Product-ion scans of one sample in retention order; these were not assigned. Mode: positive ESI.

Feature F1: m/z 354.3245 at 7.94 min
++++, 60-100%	331.3037, 354.3206
+++, 25-60%	313.2870
++, 5-25%	77.0054, 112.1248, 127.1536, 131.0886, 147.0849, 149.1011, 332.3128

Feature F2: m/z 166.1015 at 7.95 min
++++, 60-100%	166.0980
+++, 25-60%	124.0866
++, 5-25%	84.0458, 124.0648, 125.0959, 151.0140
+, 0-5%	123.0667, 148.0866

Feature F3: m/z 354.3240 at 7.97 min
++++, 60-100%	331.3048
+++, 25-60%	332.3048, 354.3239
++, 5-25%	77.0070, 99.0613, 147.0827, 255.1697, 313.2894, 314.3002, 333.3069

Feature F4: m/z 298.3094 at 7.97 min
++++, 60-100%	298.3124
++, 5-25%	124.0480, 135.0913, 142.1332, 162.0684, 227.1505, 257.2482, 280.3085, 281.0436, 296.3224

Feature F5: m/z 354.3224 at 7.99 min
++++, 60-100%	331.3032
+++, 25-60%	313.2895
++, 5-25%	77.0039, 95.0174, 117.0725, 149.0690, 218.8968, 233.1872, 332.3034
+, 0-5%	99.0609

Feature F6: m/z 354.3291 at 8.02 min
++++, 60-100%	331.3039
+++, 25-60%	77.0046, 313.2896
++, 5-25%	111.0600, 131.0866, 147.0791, 149.0931, 314.2947, 331.2316, 332.3089

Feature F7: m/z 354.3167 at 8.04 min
++++, 60-100%	331.3036
+++, 25-60%	313.2888, 332.3044, 354.3163
++, 5-25%	77.0045, 107.0557, 117.0746, 131.0884, 315.2888, 333.3041

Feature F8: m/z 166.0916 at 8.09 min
++++, 60-100%	124.0878
++, 5-25%	86.0578
+, 0-5%	84.0424, 123.0937, 124.0524, 125.0676

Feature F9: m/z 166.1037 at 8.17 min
++++, 60-100%	124.0875
+++, 25-60%	125.0811
++, 5-25%	84.0415, 117.1224, 148.0868, 149.0641
+, 0-5%	83.0492

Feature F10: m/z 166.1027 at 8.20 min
++++, 60-100%	124.0881
++, 5-25%	83.0596, 125.0871, 150.0639
+, 0-5%	85.0396, 109.0006, 141.0769, 144.9650, 148.0831, 149.0720

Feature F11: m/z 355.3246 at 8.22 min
++++, 60-100%	331.3055
++, 5-25%	75.0270, 77.0022, 99.0643, 135.0850, 147.0841, 185.1146, 313.2958, 314.2944, 332.3022

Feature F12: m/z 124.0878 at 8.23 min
++++, 60-100%	124.0870
+, 0-5%	83.0589, 84.0549

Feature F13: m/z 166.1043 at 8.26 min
++++, 60-100%	124.0870
++, 5-25%	123.0508, 124.0619, 125.0703, 142.9689, 148.0862, 149.0955
+, 0-5%	124.1144, 125.0875, 127.0479

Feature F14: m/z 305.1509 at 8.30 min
++++, 60-100%	137.0972, 212.2305, 303.1402
+++, 25-60%	91.0557, 123.0820, 199.1811, 244.1659, 265.8299, 288.2320, 301.7797

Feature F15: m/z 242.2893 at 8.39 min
++++, 60-100%	85.1015, 123.0941
+++, 25-60%	99.1199, 161.1058, 183.9772

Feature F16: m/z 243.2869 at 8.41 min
++++, 60-100%	243.2835
+++, 25-60%	85.1037, 99.1144, 135.0832, 139.1238, 163.1004, 181.0915

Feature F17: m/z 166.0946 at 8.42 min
++++, 60-100%	124.0873, 166.0984
++, 5-25%	84.0443, 102.0862, 125.0924, 148.0883
+, 0-5%	142.9666, 149.0894

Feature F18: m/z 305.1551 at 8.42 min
++++, 60-100%	305.1533
++, 5-25%	148.0512, 193.7683, 212.2423, 222.8815, 237.7614, 280.8466

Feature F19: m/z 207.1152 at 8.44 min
++++, 60-100%	165.1139
+++, 25-60%	124.0874
++, 5-25%	83.0616, 123.0567, 125.0705, 148.0865, 150.0639, 166.0977, 178.1010, 190.0578

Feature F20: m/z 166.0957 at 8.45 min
++++, 60-100%	166.0987
+++, 25-60%	124.0874
++, 5-25%	123.0926, 125.0835, 148.0862
+, 0-5%	82.0269, 84.0467, 85.0395, 120.0320, 150.0684

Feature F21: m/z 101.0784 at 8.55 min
++++, 60-100%	101.0711
++, 5-25%	100.0767

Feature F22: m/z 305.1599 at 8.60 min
++++, 60-100%	305.1573
++, 5-25%	113.0558, 135.1185, 203.1137, 212.2361, 245.0620, 247.1749, 262.8264

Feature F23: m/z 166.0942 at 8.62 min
++++, 60-100%	124.0873, 166.0972
++, 5-25%	125.0832, 148.0875, 150.0666
+, 0-5%	95.0852, 122.0632, 127.0444

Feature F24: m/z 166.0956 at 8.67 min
++++, 60-100%	124.0867, 166.0979
++, 5-25%	84.0435, 125.0791, 148.0839
+, 0-5%	83.0592, 125.0480, 149.0614, 150.0663

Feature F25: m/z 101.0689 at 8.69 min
++++, 60-100%	101.0709
++, 5-25%	100.0521, 100.0767
+, 0-5%	101.1446

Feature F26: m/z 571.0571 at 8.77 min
++++, 60-100%	571.0577
++, 5-25%	83.0877, 87.0446, 156.0397, 176.1382, 233.1696, 282.2720, 325.0322, 567.2615, 568.1412

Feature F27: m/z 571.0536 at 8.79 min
++++, 60-100%	571.0605
++, 5-25%	87.0436, 108.0833, 206.1421, 211.0465, 380.2441, 385.1672, 519.2899, 568.3645, 569.2464

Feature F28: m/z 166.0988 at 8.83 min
++++, 60-100%	124.0869, 166.0970
+, 0-5%	84.0456, 124.0637, 125.0722, 127.9000, 147.0437, 148.0874

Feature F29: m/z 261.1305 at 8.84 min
++++, 60-100%	261.1323
++, 5-25%	135.0730, 204.0769, 259.1170, 259.1655
+, 0-5%	216.1202

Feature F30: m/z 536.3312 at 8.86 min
++++, 60-100%	282.2799
++, 5-25%	108.0921, 281.2951, 283.2815, 299.3067, 309.1021, 365.1677, 421.2296, 477.2945, 478.2910

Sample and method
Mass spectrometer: maXis
Study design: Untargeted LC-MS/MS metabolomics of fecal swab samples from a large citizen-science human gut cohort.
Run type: blank
Dataset: AmericanGut3K dataset
